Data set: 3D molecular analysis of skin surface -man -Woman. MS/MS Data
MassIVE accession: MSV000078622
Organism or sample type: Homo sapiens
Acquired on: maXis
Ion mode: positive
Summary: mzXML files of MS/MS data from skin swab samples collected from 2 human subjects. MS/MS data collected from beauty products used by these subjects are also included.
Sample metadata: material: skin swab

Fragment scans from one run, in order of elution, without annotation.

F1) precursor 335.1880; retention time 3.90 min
137.0437 | 641
166.0940 | 641
175.0634 | 735
209.0713 | 719
217.0832 | 703
219.1730 | 782
252.1645 | 719
255.1694 | 672
261.1747 | 860
265.1295 | 891
268.1192 | 1000
270.1958 | 766
280.1290 | 656
287.0766 | 860
290.0822 | 625
290.1805 | 688
291.1135 | 938
309.0071 | 735
317.1130 | 766
319.1591 | 735
333.1756 | 766
333.2083 | 703

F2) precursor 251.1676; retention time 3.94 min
115.0533 | 253
129.0874 | 188
136.1273 | 188
174.9871 | 280
177.0890 | 167
191.1011 | 129
197.1374 | 258
203.9463 | 183
211.0876 | 226
228.1133 | 253
233.1607 | 430
237.0729 | 242
249.1476 | 1000

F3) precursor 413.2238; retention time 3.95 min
105.0672 | 757
133.1001 | 686
147.1196 | 743
149.0571 | 843
173.1334 | 771
179.1102 | 657
181.0518 | 629
204.1396 | 942
208.0740 | 729
245.1493 | 1000
261.1940 | 743
281.0992 | 672
318.7596 | 1000
334.1706 | 672
365.1440 | 686
373.1970 | 629
376.2674 | 743
395.2332 | 914
403.7318 | 657
406.3232 | 714
411.1971 | 771
411.2144 | 729

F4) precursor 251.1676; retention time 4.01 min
107.0903 | 544
141.0661 | 439
178.1233 | 755
180.0782 | 597
180.0996 | 562
201.0490 | 720
201.1478 | 825
215.1408 | 842
222.1233 | 1000
231.1259 | 228
232.0799 | 579
233.1544 | 562
235.1766 | 720
237.8026 | 527
242.1248 | 579
249.1475 | 807

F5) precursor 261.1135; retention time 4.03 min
94.9768 | 524
108.0998 | 95
160.1286 | 809
181.7780 | 682
201.1590 | 667
203.0235 | 619
211.1077 | 1000
221.0359 | 778
222.1261 | 667
224.0613 | 826
224.0970 | 841
226.7864 | 429
227.1642 | 778

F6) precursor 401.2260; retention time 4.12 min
109.0683 | 743
111.0728 | 628
153.0931 | 671
227.0892 | 800
235.1003 | 914
241.1440 | 714
242.7569 | 714
245.1317 | 686
249.1175 | 700
256.1302 | 814
268.1157 | 686
281.1456 | 957
283.1614 | 614
285.1811 | 743
319.2249 | 657
331.1104 | 671
356.1111 | 714
366.2131 | 729
381.2661 | 614
386.2357 | 1000
392.2141 | 943
399.2620 | 657

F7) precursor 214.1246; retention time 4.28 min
95.0525 | 638
97.0596 | 782
135.1097 | 826
139.0428 | 536
139.0780 | 449
141.1747 | 72
153.0389 | 681
153.1250 | 550
167.0134 | 623
167.1471 | 724
174.9908 | 521
175.1054 | 1000
183.0791 | 768
194.1226 | 246
195.1415 | 493
196.1381 | 710
197.1540 | 449

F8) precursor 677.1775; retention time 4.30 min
144.0792 | 703
209.1229 | 797
251.1539 | 784
265.1584 | 743
277.0925 | 676
298.1709 | 676
308.1573 | 730
309.1223 | 879
323.1733 | 703
324.0146 | 703
335.1787 | 1000
381.2013 | 716
396.1573 | 703
402.7242 | 730
441.7770 | 716
605.3456 | 689
642.2031 | 838
645.7231 | 879
655.1536 | 703
672.5981 | 852
674.9227 | 689
675.3755 | 946

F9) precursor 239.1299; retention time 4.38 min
84.0128 | 611
93.0779 | 567
133.0931 | 455
133.9785 | 433
140.9455 | 389
145.0963 | 1000
151.0756 | 622
151.1099 | 411
151.9453 | 666
162.0560 | 489
163.0765 | 522
164.9801 | 644
167.1755 | 444
177.0915 | 444
181.0517 | 411
191.1422 | 433
193.0427 | 500
193.0621 | 467
202.0662 | 478
203.0831 | 666
210.1113 | 622
217.0948 | 533

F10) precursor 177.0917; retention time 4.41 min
107.0470 | 330
129.1121 | 483
133.0999 | 494
135.0032 | 385
147.0445 | 330
147.1242 | 648
151.8348 | 99
158.1151 | 549
170.0625 | 549
175.1475 | 428
177.0921 | 1000

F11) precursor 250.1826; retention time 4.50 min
123.0411 | 475
129.0195 | 1000
150.1012 | 237
185.0990 | 373
188.1085 | 305
201.0463 | 407
209.0856 | 814
211.1309 | 627
214.0414 | 644
215.1405 | 983
244.8032 | 85
248.1260 | 526
248.2357 | 712

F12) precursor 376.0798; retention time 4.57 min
131.0850 | 511
146.9338 | 420
149.1349 | 636
155.0993 | 534
161.0544 | 466
169.0905 | 455
171.1047 | 500
177.0652 | 534
181.0679 | 1000
191.1480 | 580
193.1674 | 682
196.9839 | 398
198.0999 | 420
241.1073 | 534
258.7714 | 534
317.1238 | 420
319.1507 | 432
348.0271 | 534
354.0977 | 500
358.1445 | 477
360.2019 | 500
374.1704 | 409

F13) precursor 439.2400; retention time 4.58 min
107.0904 | 359
123.0765 | 336
133.0634 | 375
134.9989 | 352
138.0054 | 344
161.1353 | 336
177.0547 | 344
209.1164 | 398
221.0570 | 523
221.0777 | 391
234.1129 | 352
235.1006 | 422
249.1241 | 383
249.1648 | 414
306.2253 | 328
378.2042 | 328
386.2426 | 398
404.2280 | 430
407.7005 | 352
411.2202 | 375
419.2866 | 336
437.2065 | 1000

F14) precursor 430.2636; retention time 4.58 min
121.0601 | 732
133.0864 | 893
148.0480 | 804
171.0995 | 786
187.0647 | 857
194.9668 | 875
207.0934 | 911
243.1667 | 804
245.1507 | 768
248.0667 | 732
256.1879 | 822
256.7169 | 768
266.2131 | 875
295.1378 | 750
303.1717 | 1000
395.2039 | 804
397.2382 | 750
401.2326 | 965
409.2612 | 929
428.1722 | 768
428.2166 | 786
428.2569 | 804

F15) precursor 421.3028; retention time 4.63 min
185.9991 | 346
195.0945 | 323
219.1760 | 362
235.1371 | 346
243.1325 | 354
252.1295 | 417
278.1905 | 433
301.2307 | 323
303.2236 | 338
309.1681 | 323
327.2112 | 346
339.0011 | 338
350.1949 | 331
361.1959 | 425
367.2615 | 386
384.2308 | 331
402.3055 | 370
403.2714 | 323
404.1633 | 315
419.1519 | 323
419.2314 | 756
419.2675 | 1000

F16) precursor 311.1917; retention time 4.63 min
81.0872 | 446
97.1068 | 455
136.0600 | 418
169.0723 | 482
171.1229 | 446
187.0973 | 500
201.1338 | 482
205.1304 | 500
234.0641 | 473
267.1490 | 473
275.1417 | 446
275.1823 | 446
280.1257 | 491
281.0625 | 518
291.1967 | 1000
293.1068 | 427
293.1787 | 709
293.2107 | 736
295.2300 | 782
297.2098 | 473
309.1411 | 555
309.1716 | 436

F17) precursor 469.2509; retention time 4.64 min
137.0570 | 459
139.0712 | 490
143.1064 | 490
149.0644 | 531
177.1103 | 459
209.1606 | 531
227.1320 | 531
244.1453 | 449
281.1560 | 449
297.1721 | 500
308.1543 | 470
329.1907 | 470
343.2689 | 562
345.1224 | 490
385.1521 | 500
394.1166 | 490
437.2425 | 500
451.2608 | 551
454.8233 | 551
466.3423 | 470
467.2242 | 858
467.2640 | 1000

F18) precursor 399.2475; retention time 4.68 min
91.0499 | 555
129.0602 | 617
133.0611 | 580
171.1021 | 543
184.0932 | 518
185.1316 | 729
188.1496 | 543
191.1231 | 555
211.1310 | 555
224.8994 | 568
227.1300 | 605
229.0702 | 1000
263.1242 | 605
269.0844 | 568
269.1696 | 555
271.1028 | 679
301.1996 | 630
309.1262 | 543
316.7906 | 592
324.2085 | 605
359.1601 | 592
363.2754 | 543

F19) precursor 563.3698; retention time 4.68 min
78.0814 | 549
105.0326 | 549
123.0796 | 1000
139.1064 | 538
144.0755 | 527
181.0866 | 720
190.1257 | 570
199.1180 | 516
207.0990 | 559
230.1438 | 624
245.1133 | 559
275.1285 | 656
287.1610 | 538
356.1303 | 602
372.1519 | 699
410.2964 | 527
425.1793 | 549
445.2395 | 559
469.2520 | 559
504.2140 | 581
561.3199 | 946
561.5652 | 527

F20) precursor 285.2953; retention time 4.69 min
114.9444 | 82
115.0661 | 82
146.9626 | 82
147.9898 | 58
159.1204 | 96
160.9912 | 56
168.9998 | 51
176.9671 | 92
181.9526 | 69
206.1663 | 58
213.1107 | 67
239.1395 | 51
240.1716 | 86
240.2319 | 1000
241.2358 | 199
243.2317 | 71
261.2518 | 107
263.0047 | 81
268.2560 | 69
269.1956 | 73
283.0478 | 109
283.1080 | 62

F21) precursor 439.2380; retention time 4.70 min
123.0080 | 397
123.0786 | 487
124.1163 | 433
159.1229 | 388
205.0876 | 559
226.9514 | 460
260.2202 | 469
281.2225 | 397
284.1840 | 388
297.3092 | 379
346.1655 | 550
357.9954 | 388
360.1299 | 370
394.4048 | 577
403.3239 | 388
420.2469 | 451
423.2076 | 370
426.0701 | 397
430.7206 | 460
433.3515 | 478
437.2442 | 667
437.2855 | 1000

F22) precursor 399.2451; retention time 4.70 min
102.0918 | 267
151.0806 | 300
163.1168 | 257
171.1080 | 364
173.1202 | 257
174.0878 | 315
183.1438 | 289
202.0861 | 246
227.1254 | 332
257.1442 | 251
287.7041 | 246
341.1186 | 251
343.2239 | 267
343.6965 | 369
359.0694 | 278
361.2562 | 300
363.2067 | 246
365.2264 | 273
382.1503 | 251
393.1292 | 300
396.7322 | 300
399.2429 | 1000

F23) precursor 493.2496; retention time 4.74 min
109.0310 | 657
133.0817 | 671
217.1213 | 698
227.1194 | 685
244.1327 | 740
257.0772 | 644
267.0904 | 740
269.2218 | 822
327.0995 | 712
328.1370 | 671
340.1417 | 644
347.0919 | 657
351.1825 | 644
374.0205 | 698
422.2788 | 726
430.0890 | 794
454.3564 | 712
456.1398 | 685
457.3009 | 931
471.8854 | 863
491.2384 | 972
491.2794 | 1000

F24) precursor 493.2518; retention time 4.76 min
121.1039 | 307
146.0954 | 283
177.1155 | 349
232.1499 | 265
233.1121 | 313
236.9963 | 277
269.1682 | 277
351.2609 | 331
351.6601 | 325
363.7383 | 301
403.8358 | 313
411.2363 | 385
419.7267 | 361
431.2662 | 374
435.2679 | 289
437.2133 | 307
442.1375 | 319
459.3277 | 295
473.2916 | 265
478.2229 | 289
491.2532 | 422
493.2480 | 1000

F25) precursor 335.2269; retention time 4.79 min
75.9144 | 396
105.0734 | 369
145.0941 | 567
149.0887 | 477
153.0169 | 451
157.8352 | 585
175.0978 | 604
189.1610 | 451
224.2076 | 432
227.0535 | 396
244.0426 | 342
245.0666 | 369
277.1326 | 351
277.2155 | 396
279.2438 | 396
293.1478 | 360
299.2032 | 405
309.2522 | 504
317.2032 | 378
319.1934 | 405
330.0506 | 324
333.2041 | 1000

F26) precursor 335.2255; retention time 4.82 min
78.9809 | 696
102.0958 | 1000
116.0567 | 696
119.0821 | 595
137.0461 | 522
137.1346 | 754
151.1100 | 754
155.0522 | 710
179.0623 | 638
192.0074 | 667
201.1226 | 855
237.2261 | 638
248.0603 | 710
267.1360 | 609
277.1061 | 580
279.2404 | 740
288.1568 | 768
289.1495 | 681
295.1235 | 551
305.1744 | 812
306.1104 | 551
333.2082 | 638

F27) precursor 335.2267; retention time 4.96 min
111.0729 | 234
112.9856 | 203
163.1575 | 234
173.1334 | 286
181.0920 | 224
189.1308 | 198
190.1284 | 234
221.1131 | 260
224.0973 | 198
254.0199 | 265
255.0709 | 229
259.9443 | 255
264.1550 | 255
277.1060 | 265
282.1178 | 271
284.0834 | 229
288.2412 | 208
291.1713 | 193
315.2764 | 208
319.2405 | 213
326.1716 | 224
333.2034 | 1000

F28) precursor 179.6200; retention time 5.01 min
89.0350 | 719
141.1301 | 453
142.0632 | 812
163.1119 | 953
165.0647 | 391
172.1038 | 1000

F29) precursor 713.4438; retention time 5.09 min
92.0592 | 587
124.0787 | 650
147.0978 | 600
171.1370 | 800
211.0934 | 600
221.1427 | 688
227.0715 | 712
245.1319 | 650
333.1818 | 600
367.0822 | 725
405.2408 | 700
407.2343 | 625
442.2294 | 600
515.3621 | 650
523.2488 | 600
532.2188 | 637
567.1630 | 650
694.3989 | 775
697.4440 | 762
709.4894 | 612
710.4333 | 1000
711.4441 | 950

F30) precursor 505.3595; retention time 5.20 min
95.0798 | 684
133.0911 | 632
167.1372 | 632
171.1413 | 697
187.1084 | 605
197.0957 | 605
221.1666 | 618
222.1118 | 592
229.1608 | 645
251.1229 | 605
255.2682 | 789
261.1042 | 579
273.1516 | 684
283.1285 | 579
325.1304 | 671
342.7052 | 645
437.2261 | 737
466.3169 | 658
489.2580 | 592
503.2968 | 618
503.3036 | 882
503.3497 | 1000

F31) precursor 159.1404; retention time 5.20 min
90.0425 | 1000
97.9697 | 679
113.9694 | 911
117.0559 | 536
117.9275 | 732
131.0600 | 946
142.1249 | 982
146.0860 | 679

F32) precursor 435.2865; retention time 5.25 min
125.0985 | 319
139.0056 | 291
147.1173 | 326
152.0486 | 326
153.0885 | 333
173.0995 | 347
194.0204 | 347
209.1147 | 333
215.0678 | 340
220.9359 | 291
232.1683 | 312
270.0751 | 298
278.1509 | 404
278.9880 | 312
284.1877 | 291
324.1694 | 284
351.2799 | 284
383.1709 | 340
400.2727 | 354
433.2544 | 1000
433.3439 | 418
435.2878 | 801

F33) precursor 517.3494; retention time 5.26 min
86.0390 | 720
181.1029 | 695
187.1138 | 878
210.2127 | 683
261.9668 | 610
279.1808 | 732
279.2374 | 622
300.1785 | 561
309.0915 | 598
331.1944 | 598
351.2165 | 585
357.2245 | 573
395.3111 | 561
408.0184 | 561
437.2428 | 647
443.2560 | 622
462.2945 | 561
463.3391 | 561
498.4806 | 634
502.3572 | 634
515.2521 | 769
515.3125 | 1000

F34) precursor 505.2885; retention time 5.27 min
227.1047 | 395
246.1490 | 504
273.2174 | 370
281.1528 | 487
291.1172 | 403
302.2093 | 395
335.1721 | 395
337.2302 | 428
353.2595 | 370
358.2143 | 445
393.3163 | 420
400.1770 | 454
407.2668 | 412
422.1115 | 529
454.2380 | 496
471.2505 | 370
496.3843 | 370
502.2653 | 378
502.9996 | 471
503.1960 | 386
503.3268 | 613
505.2858 | 1000

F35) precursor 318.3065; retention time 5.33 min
107.0884 | 258
111.0772 | 269
139.1558 | 279
153.0277 | 237
155.1441 | 258
201.0776 | 296
223.0589 | 290
225.2281 | 247
227.0581 | 419
236.0996 | 301
248.8667 | 263
252.2691 | 435
256.1243 | 263
273.1977 | 285
282.2785 | 935
282.3187 | 258
283.2873 | 629
285.1447 | 247
299.9750 | 237
300.2907 | 865
301.2946 | 521
316.3198 | 1000

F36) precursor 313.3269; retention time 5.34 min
94.9440 | 79
119.0800 | 82
135.0497 | 113
155.1043 | 86
158.1404 | 127
161.0999 | 170
177.1394 | 108
197.1990 | 110
209.0484 | 86
227.0626 | 120
227.0836 | 117
231.1685 | 101
249.1115 | 94
261.2231 | 89
268.2650 | 343
269.2658 | 120
279.2309 | 113
288.2109 | 110
295.2301 | 84
298.3157 | 110
311.1587 | 82
313.3223 | 1000

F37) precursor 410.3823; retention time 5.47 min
107.0854 | 595
114.0905 | 557
151.0832 | 608
161.1328 | 494
171.1022 | 532
210.8941 | 633
249.1902 | 519
252.1363 | 684
269.1763 | 519
275.1947 | 633
294.2632 | 532
338.3385 | 557
350.1728 | 582
355.1660 | 671
367.3571 | 481
368.2961 | 507
382.1079 | 886
383.1863 | 684
394.2314 | 557
395.2728 | 772
408.2458 | 1000
408.2755 | 658

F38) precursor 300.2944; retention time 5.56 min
93.0703 | 48
107.0842 | 48
111.0876 | 45
167.1474 | 51
177.9057 | 41
181.9232 | 53
211.2467 | 41
238.9120 | 41
246.2331 | 41
252.2719 | 93
253.2666 | 74
254.2483 | 62
264.2680 | 108
280.1391 | 45
282.2110 | 41
282.2794 | 1000
283.2810 | 186
284.2806 | 79

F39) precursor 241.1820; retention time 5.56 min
89.9745 | 95
94.9052 | 30
112.0820 | 244
115.0747 | 244
120.0091 | 194
137.1369 | 199
177.0228 | 239
180.9715 | 144
196.1161 | 229
199.1208 | 259
207.1077 | 308
207.1277 | 229
209.1289 | 199
212.1241 | 40
223.1271 | 164
239.0750 | 154
239.0966 | 209
241.1781 | 1000

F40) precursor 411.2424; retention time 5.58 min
141.9658 | 167
145.0197 | 192
257.0645 | 156
285.0536 | 167
294.1435 | 192
297.1206 | 195
311.1344 | 202
332.1726 | 167
345.1333 | 160
348.2200 | 160
349.3090 | 163
355.8186 | 156
367.1623 | 209
369.1633 | 163
376.2674 | 156
391.2061 | 184
395.6985 | 167
396.2803 | 202
408.8545 | 156
409.1990 | 1000
409.2619 | 174
411.2379 | 823

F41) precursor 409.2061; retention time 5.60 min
137.0973 | 694
173.1596 | 588
193.1590 | 494
199.1180 | 482
203.0379 | 494
209.0506 | 647
236.0077 | 435
249.1523 | 518
257.1538 | 624
258.0482 | 424
268.0736 | 506
281.1859 | 482
294.2152 | 564
299.8851 | 424
333.1947 | 518
335.2156 | 459
349.1864 | 494
359.2204 | 435
372.3247 | 588
400.7542 | 576
407.1782 | 541
407.2360 | 1000

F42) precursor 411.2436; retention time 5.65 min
113.1063 | 547
127.1099 | 573
130.0822 | 627
165.0596 | 587
166.0609 | 654
278.1377 | 774
289.7539 | 613
297.2376 | 600
313.1460 | 587
324.1264 | 654
339.3827 | 573
355.6839 | 560
357.1944 | 560
359.2133 | 774
368.1970 | 560
391.2184 | 587
392.3134 | 600
393.2127 | 573
394.2118 | 720
396.2375 | 854
409.2119 | 894
409.2505 | 1000

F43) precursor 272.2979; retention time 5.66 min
101.0689 | 306
118.9911 | 139
129.0605 | 211
158.1931 | 230
158.9575 | 220
179.0758 | 201
187.1519 | 91
208.2149 | 206
219.1822 | 206
229.2150 | 158
235.1649 | 215
253.2120 | 191
254.2787 | 72
270.3124 | 1000
272.2942 | 579

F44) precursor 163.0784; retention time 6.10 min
105.0326 | 578
106.0345 | 467
107.0122 | 233
121.0887 | 500
145.0654 | 555
146.0995 | 1000
147.0907 | 666
161.1041 | 544

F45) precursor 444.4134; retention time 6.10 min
155.0251 | 639
161.1530 | 687
165.0187 | 554
169.0880 | 566
171.0970 | 542
209.1118 | 530
214.1319 | 615
217.1479 | 542
227.1226 | 494
317.0850 | 687
348.2389 | 735
363.6854 | 651
365.1519 | 578
382.3725 | 819
387.1155 | 530
407.3391 | 1000
410.2604 | 687
425.3273 | 530
441.7486 | 699
442.2800 | 675
442.3554 | 578
442.7699 | 554

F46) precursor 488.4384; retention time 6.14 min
147.1101 | 483
163.0713 | 472
194.0842 | 527
207.1423 | 472
255.9715 | 495
268.2043 | 527
313.2693 | 483
329.7256 | 549
365.1407 | 527
366.2025 | 571
369.1408 | 483
371.1817 | 506
393.7062 | 582
402.2421 | 615
405.0891 | 615
406.1683 | 1000
419.1891 | 604
435.9995 | 593
442.2146 | 483
459.2016 | 506
480.3409 | 626
485.3174 | 813

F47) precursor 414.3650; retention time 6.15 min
157.0064 | 283
183.1253 | 310
184.9423 | 372
196.0578 | 331
254.1915 | 338
259.0982 | 400
281.2664 | 290
295.2724 | 372
353.2821 | 379
358.1768 | 359
360.1380 | 352
366.2101 | 324
369.2058 | 331
371.1607 | 455
372.1611 | 379
375.2070 | 359
392.2031 | 310
411.3659 | 345
412.2392 | 503
412.2746 | 283
412.7432 | 331
414.3659 | 1000

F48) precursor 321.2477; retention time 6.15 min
185.1345 | 1000
191.0133 | 755
195.1365 | 925
197.1573 | 830
220.8885 | 623
259.1591 | 245
285.2254 | 868
301.2173 | 340
303.8342 | 189
315.9273 | 755
319.0692 | 944
319.2289 | 906

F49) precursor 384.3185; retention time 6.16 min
127.1413 | 661
134.0457 | 1000
134.1102 | 806
143.0661 | 710
149.0257 | 710
181.0494 | 597
184.1096 | 871
200.2319 | 855
209.0486 | 790
228.0715 | 693
237.1100 | 597
243.0739 | 597
253.1487 | 887
259.0822 | 887
300.1096 | 613
316.2104 | 774
319.6703 | 726
321.2486 | 726
339.1519 | 823
366.3358 | 726
369.2977 | 790
377.8060 | 758

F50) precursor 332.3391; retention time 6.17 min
102.0537 | 383
119.0866 | 290
120.0878 | 421
133.0819 | 374
138.1131 | 290
155.1119 | 1000
173.1310 | 477
190.1644 | 392
193.0791 | 523
197.0930 | 523
217.1510 | 234
218.1992 | 355
219.1351 | 402
219.2205 | 449
229.1157 | 430
237.0793 | 430
252.2534 | 374
291.1989 | 365
293.1788 | 290
309.2805 | 290
314.1858 | 430
330.3258 | 290

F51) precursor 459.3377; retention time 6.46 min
139.1511 | 87
177.1183 | 119
197.1181 | 99
201.0493 | 91
211.2006 | 78
227.1947 | 80
247.0397 | 91
273.0168 | 78
283.1687 | 75
283.2491 | 73
286.1908 | 101
301.1377 | 75
309.2069 | 73
333.1401 | 73
335.1867 | 78
366.7243 | 75
369.1751 | 84
376.7621 | 91
405.2051 | 89
415.1607 | 89
437.2261 | 87
457.2757 | 1000

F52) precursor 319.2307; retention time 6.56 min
151.0661 | 786
170.8055 | 1000
198.0748 | 643
211.1167 | 1000
227.0536 | 697
260.0312 | 732
268.8434 | 768
274.1359 | 858
281.2095 | 625
286.2614 | 179
297.1723 | 464
311.1697 | 554
316.8582 | 429
317.0779 | 697
317.1027 | 697
317.1417 | 304
317.2267 | 625

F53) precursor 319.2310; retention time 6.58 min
152.1688 | 30
233.1608 | 71
277.1460 | 101
303.2445 | 89
305.1919 | 167
317.1140 | 94
317.1877 | 129
317.3224 | 101
319.2264 | 1000

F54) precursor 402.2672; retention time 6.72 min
144.0651 | 277
167.1062 | 200
231.9407 | 205
252.1709 | 205
283.2757 | 267
284.2613 | 205
296.2808 | 364
318.2163 | 277
325.2199 | 236
341.2696 | 241
363.1882 | 303
365.2012 | 231
371.4502 | 277
379.7112 | 231
385.3396 | 220
399.3028 | 369
399.3412 | 246
399.3690 | 215
399.7589 | 251
400.2286 | 226
400.2564 | 467
400.3097 | 1000

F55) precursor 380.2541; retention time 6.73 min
151.1125 | 672
155.1018 | 787
160.9585 | 705
195.1196 | 689
209.0599 | 1000
211.1311 | 919
227.1975 | 771
241.1845 | 738
242.9216 | 820
257.1060 | 919
296.1767 | 738
308.2311 | 722
319.2147 | 820
333.2037 | 705
338.7118 | 968
339.2065 | 984
342.2094 | 689
343.1988 | 705
347.7004 | 968
365.2696 | 705
377.3184 | 672
378.7113 | 754

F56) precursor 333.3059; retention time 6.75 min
100.9908 | 667
121.0251 | 961
145.0173 | 824
151.0929 | 824
175.0450 | 785
177.0890 | 1000
231.0897 | 785
240.2602 | 882
263.2372 | 588
273.2139 | 687
275.1252 | 588
312.6668 | 980
319.2736 | 882
330.6727 | 314
331.1723 | 961
331.2228 | 667

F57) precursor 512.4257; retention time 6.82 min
97.1028 | 287
119.0821 | 277
133.0838 | 245
227.2335 | 250
239.0350 | 245
258.2497 | 245
304.0976 | 266
307.2395 | 245
327.1971 | 277
337.2336 | 282
337.3144 | 303
350.2135 | 261
400.3081 | 239
435.3385 | 250
495.3836 | 1000
496.3972 | 277
509.3052 | 473
509.8029 | 287
509.9638 | 261
510.2887 | 351
510.3317 | 309
512.4301 | 708

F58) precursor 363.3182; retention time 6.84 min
104.0579 | 343
107.0794 | 343
107.1069 | 416
111.1158 | 301
133.0863 | 934
134.1055 | 325
158.7994 | 368
163.0280 | 331
169.1944 | 566
177.1130 | 307
189.0434 | 295
195.1241 | 1000
213.2329 | 325
233.0758 | 325
245.1757 | 313
270.2581 | 319
281.2276 | 331
281.2506 | 301
312.1077 | 295
358.7794 | 356
360.3947 | 319
361.3582 | 669

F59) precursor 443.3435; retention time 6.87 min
95.0817 | 1000
132.0987 | 552
155.1044 | 438
161.0949 | 458
177.1103 | 427
257.7448 | 469
262.1729 | 562
289.1511 | 469
334.0654 | 490
337.0877 | 438
337.2119 | 438
356.9046 | 469
357.2281 | 448
358.2331 | 438
364.3955 | 469
385.1796 | 479
392.4473 | 469
409.7728 | 438
423.3595 | 448
435.7832 | 500
441.3880 | 469
441.4726 | 510

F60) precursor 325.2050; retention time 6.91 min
118.0817 | 983
141.0899 | 610
153.1278 | 1000
163.9008 | 593
176.1845 | 627
183.1144 | 542
221.0363 | 526
241.8960 | 729
255.1601 | 763
265.0099 | 542
269.1371 | 814
278.9945 | 780
281.2496 | 542
284.1340 | 661
288.7924 | 678
294.2667 | 763
295.0934 | 916
302.2300 | 831
308.1928 | 644
310.3312 | 559
319.1473 | 746
323.2455 | 509

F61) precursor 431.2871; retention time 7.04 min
145.1012 | 304
169.8677 | 267
183.1358 | 279
204.0998 | 261
205.1532 | 304
255.2301 | 329
256.2323 | 286
259.1588 | 261
259.1812 | 279
311.2932 | 1000
312.2961 | 311
323.3061 | 311
346.0249 | 311
367.2005 | 292
375.2065 | 336
397.2400 | 286
411.3654 | 304
415.2820 | 329
420.2833 | 273
423.2650 | 423
428.7075 | 329
429.3172 | 814

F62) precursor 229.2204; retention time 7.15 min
97.9657 | 678
111.0770 | 714
130.9984 | 554
132.9945 | 946
146.0858 | 625
196.9307 | 804
208.1285 | 1000
209.1864 | 411
227.2034 | 661

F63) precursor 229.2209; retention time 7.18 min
123.8991 | 460
130.9961 | 840
152.0705 | 1000
184.8987 | 560
185.1098 | 800
186.9517 | 960
227.2034 | 800
